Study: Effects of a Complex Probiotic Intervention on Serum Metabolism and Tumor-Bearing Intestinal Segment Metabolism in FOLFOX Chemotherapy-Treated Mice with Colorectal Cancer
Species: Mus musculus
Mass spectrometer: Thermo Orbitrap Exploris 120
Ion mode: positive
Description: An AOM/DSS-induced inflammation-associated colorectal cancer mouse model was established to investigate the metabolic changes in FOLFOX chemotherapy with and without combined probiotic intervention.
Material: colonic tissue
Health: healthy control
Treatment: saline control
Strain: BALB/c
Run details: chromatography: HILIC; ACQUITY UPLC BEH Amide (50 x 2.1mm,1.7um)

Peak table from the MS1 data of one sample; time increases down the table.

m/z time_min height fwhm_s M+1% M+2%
512.335 2.43 2.6e5 3 - -
180.978 2.43 2.1e5 12 - -
432.395 2.44 2.4e6 3 30 -
601.335 2.44 1.6e6 3 - -
124.024 2.44 1.2e6 19 13 -
205.104 2.44 8.3e5 3 - -
118.122 2.44 5.9e5 4 - -
510.319 2.44 5.4e5 3 28 -
498.283 2.44 4.3e5 3 - -
133.072 2.44 2.8e5 3 - -
145.072 2.44 2.7e5 3 - -
436.427 2.44 2.7e5 3 - -
493.281 2.44 2.1e5 5 - -
156.149 2.44 2.1e5 18 - -
158.165 2.45 3.0e6 19 8 -
170.081 2.45 2.4e6 4 8 -
583.324 2.45 2.2e6 3 29 -
188.176 2.45 1.7e6 19 11 -
90.091 2.45 1.5e6 5 - -
72.081 2.45 1.3e6 17 - -
434.411 2.45 1.2e6 3 30 -
623.318 2.45 9.9e5 3 - -
256.097 2.45 7.6e5 3 15 -
314.181 2.45 3.7e5 3 - -
130.123 2.45 1.9e5 11 - -
244.154 2.46 3.5e6 4 11 -
302.196 2.46 1.6e6 3 17 -
103.054 2.46 1.3e6 3 - -
146.165 2.46 1.3e6 11 10 -
248.077 2.46 9.6e5 3 22 -
210.050 2.46 7.4e5 3 - -
369.112 2.46 7.0e5 3 - -
302.064 2.46 5.5e5 6 - -
131.049 2.46 5.2e5 3 - -
264.054 2.46 4.9e5 3 - -
185.128 2.46 4.8e5 12 - -
270.059 2.46 3.8e5 3 - -
150.006 2.46 3.4e5 7 - -
146.129 2.46 3.3e5 3 - -
226.024 2.46 3.3e5 3 - -
134.032 2.46 3.2e5 9 - -
286.090 2.46 3.0e5 6 - -
111.016 2.46 3.0e5 12 - -
175.001 2.46 2.8e5 9 - -
289.103 2.46 2.5e5 3 - -
118.065 2.46 2.4e5 6 - -
286.035 2.46 2.4e5 5 - -
297.154 2.46 2.1e5 3 - -
750.419 2.47 1.0e6 3 - -
371.124 2.47 8.5e5 3 - -
149.060 2.47 8.4e5 4 - -
153.054 2.47 3.9e5 5 - -
484.303 2.47 3.9e5 3 - -
159.113 2.47 3.8e5 10 - -
410.189 2.47 3.7e5 3 - -
332.181 2.47 3.7e5 3 - -
114.091 2.47 3.7e5 10 - -
167.083 2.47 3.6e5 5 - -
128.095 2.47 3.2e5 9 - -
282.027 2.47 3.2e5 4 - -
103.123 2.47 2.9e5 7 - -
342.152 2.47 2.8e5 3 - -
225.123 2.47 2.7e5 7 - -
373.281 2.47 2.6e5 3 - -
204.159 2.47 2.6e5 3 - -
190.086 2.47 2.4e5 3 - -
207.076 2.47 2.1e5 10 - -
395.142 2.47 2.1e5 3 - -
394.161 2.47 2.0e5 3 - -
266.054 2.47 1.8e5 5 - -
328.063 2.47 1.8e5 3 - -
205.061 2.49 2.6e6 13 - -
99.092 2.49 2.1e6 8 - -
607.322 2.49 1.2e6 3 29 -
567.190 2.49 1.1e6 3 - -
192.102 2.49 9.1e5 3 - -
85.076 2.49 6.8e5 11 - -
555.293 2.49 6.5e5 3 - -
589.172 2.49 6.4e5 3 - -
623.294 2.49 5.6e5 3 - -
228.026 2.49 5.3e5 7 - -
605.146 2.49 4.8e5 3 - -
358.208 2.49 4.6e5 3 - -
471.260 2.49 4.4e5 3 - -
220.108 2.49 4.4e5 12 - -
244.000 2.49 4.3e5 5 - -
116.070 2.49 4.3e5 34 - -
206.045 2.49 3.3e5 7 - -
274.212 2.49 2.9e5 5 - -
153.041 2.49 2.8e5 4 - -
482.066 2.49 1.9e5 3 - -
158.117 2.50 2.6e6 3 - -
408.395 2.50 2.1e6 4 30 -
342.168 2.50 1.2e6 5 15 -
314.207 2.50 6.9e5 4 - -
215.139 2.50 5.9e5 5 - -
258.054 2.50 5.3e5 6 - -
358.036 2.50 3.0e5 4 - -
294.145 2.51 1.9e6 3 - -
690.419 2.51 1.1e6 2 - -
581.306 2.51 1.1e6 3 29 -
133.099 2.51 1.0e6 4 - -
337.139 2.51 7.7e5 4 29 -
332.101 2.51 5.1e5 3 - -
335.128 2.51 3.8e5 3 - -
316.127 2.51 3.6e5 3 - -
134.114 2.51 3.4e5 3 - -
252.102 2.51 2.9e5 5 - -
312.005 2.51 2.8e5 5 - -
340.158 2.51 2.8e5 3 - -
156.077 2.51 2.7e5 6 - -
345.026 2.51 2.4e5 6 - -
297.062 2.51 2.3e5 5 - -
266.088 2.51 2.0e5 9 - -
253.128 2.51 2.0e5 3 - -
288.070 2.51 2.0e5 6 - -
71.049 2.51 1.9e5 3 - -
236.132 2.51 1.8e5 3 - -
384.395 2.52 2.3e6 3 26 -
175.119 2.52 1.9e6 7 8 -
198.974 2.52 1.5e6 4 - -
223.108 2.52 1.2e6 3 - -
74.071 2.52 1.2e6 4 - -
214.948 2.52 9.3e5 5 - -
264.126 2.52 9.2e5 3 - -
255.119 2.52 8.7e5 5 - -
146.060 2.52 7.0e5 3 - -
159.091 2.52 6.2e5 3 - -
320.127 2.52 6.1e5 3 - -
170.060 2.52 5.9e5 3 - -
173.081 2.52 5.5e5 3 - -
254.136 2.52 5.2e5 4 - -
345.187 2.52 4.7e5 3 - -
349.101 2.52 4.5e5 3 - -
248.043 2.52 4.5e5 3 - -
352.977 2.52 4.5e5 4 - -
313.036 2.52 4.2e5 6 - -
85.028 2.52 4.0e5 3 - -
275.010 2.52 4.0e5 5 - -
402.233 2.52 3.6e5 3 - -
85.030 2.52 3.4e5 3 - -
365.078 2.52 3.2e5 3 - -
176.066 2.52 3.1e5 4 - -
258.137 2.52 3.1e5 4 - -
326.193 2.52 3.0e5 3 - -
230.070 2.52 2.9e5 4 - -
230.922 2.52 2.9e5 5 - -
231.091 2.52 2.9e5 5 - -
173.128 2.52 2.8e5 5 - -
270.109 2.52 2.6e5 6 - -
387.987 2.52 2.5e5 3 - -
352.119 2.52 2.4e5 3 - -
299.031 2.52 2.4e5 7 - -
348.206 2.52 2.4e5 3 - -
236.124 2.52 2.4e5 4 - -
144.080 2.52 2.3e5 5 - -
217.111 2.52 2.3e5 3 - -
390.933 2.52 2.3e5 4 - -
374.959 2.52 2.2e5 4 - -
271.096 2.52 2.1e5 4 - -
315.005 2.52 1.8e5 6 - -
142.134 2.53 1.6e6 4 - -
242.100 2.53 1.5e6 3 - -
382.379 2.53 1.4e6 3 - -
290.196 2.53 1.4e6 3 - -
209.092 2.53 1.3e6 3 - -
207.080 2.53 9.0e5 3 - -
221.095 2.53 8.9e5 3 - -
182.081 2.53 7.8e5 3 - -
233.152 2.53 7.6e5 4 - -
125.107 2.53 6.9e5 4 - -
202.107 2.53 6.6e5 3 - -
144.113 2.53 5.9e5 13 - -
214.092 2.53 5.5e5 7 - -
256.117 2.53 5.3e5 3 - -
304.044 2.53 4.7e5 7 - -
430.265 2.53 4.3e5 3 - -
192.065 2.53 3.1e5 3 - -
98.975 2.53 2.9e5 12 - -
206.063 2.53 2.6e5 13 - -
147.113 2.53 2.3e5 8 - -
227.042 2.53 2.2e5 7 - -
651.338 2.53 1.9e5 3 - -
322.106 2.54 1.8e6 3 - -
199.001 2.54 1.2e6 19 - -
203.150 2.54 2.8e5 3 - -
126.022 2.54 2.1e5 18 - -
144.102 2.55 2.0e6 3 - -
349.233 2.55 1.3e6 4 - -
432.395 2.55 1.2e6 2 - -
490.285 2.55 2.9e5 3 - -
157.133 2.55 2.2e5 3 - -
119.083 2.56 1.6e6 3 - -
216.054 2.56 1.4e6 3 - -
266.204 2.56 1.4e6 2 - -
130.086 2.56 7.1e5 3 - -
280.129 2.56 5.7e5 5 - -
149.125 2.56 4.3e5 3 - -
395.255 2.56 2.1e5 6 - -
200.077 2.57 1.4e6 3 - -
